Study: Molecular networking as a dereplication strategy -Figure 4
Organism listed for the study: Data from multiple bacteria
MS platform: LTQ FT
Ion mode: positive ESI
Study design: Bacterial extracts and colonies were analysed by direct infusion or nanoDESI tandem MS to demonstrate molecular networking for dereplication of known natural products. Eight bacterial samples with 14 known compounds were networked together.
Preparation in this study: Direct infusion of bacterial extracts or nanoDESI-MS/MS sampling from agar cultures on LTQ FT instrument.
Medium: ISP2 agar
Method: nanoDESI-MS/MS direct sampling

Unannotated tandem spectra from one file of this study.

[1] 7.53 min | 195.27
177.03 999
166.96 202
177.96 157
109.97 131
149.92 102
149.00 89
152.85 78
147.96 75
179.04 72
175.92 72

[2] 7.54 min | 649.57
442.20 999
441.24 496
592.33 495
443.18 174
386.15 136
631.24 122
385.11 107
593.30 102
507.10 70
347.11 67

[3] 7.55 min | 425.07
406.12 999
236.98 760
407.10 755
364.98 706
266.02 496
366.00 384
361.00 324
264.93 239
346.90 203
310.09 188

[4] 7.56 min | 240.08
196.03 999
221.00 996
222.00 952
195.00 925
223.01 714
180.91 708
127.95 376
163.04 360
192.99 306
193.97 298

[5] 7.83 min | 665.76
523.11 999
647.25 906
605.19 886
619.23 626
648.17 558
590.20 345
524.13 290
538.16 273
606.17 272
493.11 227

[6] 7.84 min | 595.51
527.04 999
548.97 728
577.25 175
576.17 117
415.07 111
548.33 94
488.87 87
251.94 79
252.89 74
549.97 65

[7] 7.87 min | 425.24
406.06 999
407.02 819
408.07 283
377.98 222
361.08 215
364.96 187
379.03 159
389.00 153
363.92 143
346.97 134

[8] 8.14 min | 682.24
339.04 999
338.09 444
500.93 363
663.23 326
664.22 298
340.15 289
533.99 244
535.05 240
510.80 210
634.96 188

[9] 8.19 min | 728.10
384.94 999
710.43 876
709.40 815
607.18 799
547.10 616
580.01 573
666.91 513
222.99 472
708.82 451
580.88 424

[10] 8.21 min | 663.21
643.96 999
645.11 626
646.12 375
644.52 339
547.26 294
533.13 260
516.09 255
320.03 240
618.11 216
321.08 200

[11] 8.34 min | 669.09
649.30 999
650.27 860
651.28 859
354.13 473
523.07 408
522.05 403
622.99 386
497.03 336
521.02 332
588.42 306

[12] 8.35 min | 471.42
155.92 999
453.16 344
452.20 128
454.13 97
354.02 92
435.04 67
316.13 51
380.84 46
338.03 43
410.91 43

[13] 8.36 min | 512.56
340.58 999
494.00 781
365.02 639
341.15 360
495.03 252
366.05 192
493.00 186
331.01 177
331.97 157
452.00 129

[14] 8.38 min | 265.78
204.94 999
246.92 398
218.92 195
205.95 158
247.98 120
248.90 108
236.99 89
222.74 87
255.43 85
256.10 82

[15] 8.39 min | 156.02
111.89 999
74.03 133
109.94 126
129.87 52
96.87 43

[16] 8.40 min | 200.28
190.88 999
183.04 978
129.01 651
181.01 616
155.03 525
181.99 475
169.98 428
159.02 315
87.99 236
101.98 232

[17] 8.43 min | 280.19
149.91 999
204.75 409
264.94 347
261.99 172
260.98 162
103.89 90
132.88 82
262.92 76
220.88 65
148.91 58

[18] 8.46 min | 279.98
149.93 999
261.95 300
264.88 299
204.74 216
261.08 130
132.89 108
104.04 82
232.97 49
234.91 49
263.06 48

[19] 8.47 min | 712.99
695.17 999
541.07 722
666.93 610
566.00 538
369.96 480
669.18 471
371.00 400
527.08 390
565.07 370
592.00 370

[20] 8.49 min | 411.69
364.88 999
382.82 851
350.98 435
382.09 308
365.92 282
383.79 233
393.03 158
304.85 156
352.08 109
338.09 101

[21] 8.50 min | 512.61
340.54 999
494.00 638
341.13 328
365.00 272
495.01 195
493.03 184
330.96 167
452.00 113
366.00 102
349.04 90

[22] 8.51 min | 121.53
92.92 999
104.95 201
79.01 158
103.01 104
109.87 76
94.07 66
111.79 49
75.07 45

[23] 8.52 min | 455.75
337.99 999
139.97 711
339.02 147
438.12 123
437.15 87
365.77 84
294.94 80
436.23 63
365.01 61

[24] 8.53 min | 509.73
475.05 999
328.99 727
491.07 529
476.07 174
346.98 157
492.06 155
364.07 154
330.01 112
306.03 81
445.10 74

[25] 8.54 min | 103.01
83.94 999
90.28 316
84.93 166
81.43 96
91.37 72
60.03 55

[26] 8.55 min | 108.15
78.96 999
67.05 473
90.94 420
81.03 216
85.07 128
80.07 94
61.01 75
93.07 61
60.09 58
92.06 53

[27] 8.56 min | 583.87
565.34 999
323.16 830
564.82 397
566.26 342
341.13 321
309.18 187
324.18 169
403.02 156
268.01 142
240.88 132

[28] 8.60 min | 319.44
301.05 999
300.07 482
303.03 424
204.03 389
302.04 347
189.01 149
272.03 146
190.94 100
229.04 98
274.06 96

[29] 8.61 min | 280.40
264.97 999
149.94 321
261.98 242
199.96 183
271.91 180
220.92 176
261.04 175
263.07 134
104.00 102
235.02 84

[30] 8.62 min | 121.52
92.96 999
105.09 142
79.08 101
94.07 63
75.09 55
111.85 54
103.09 43
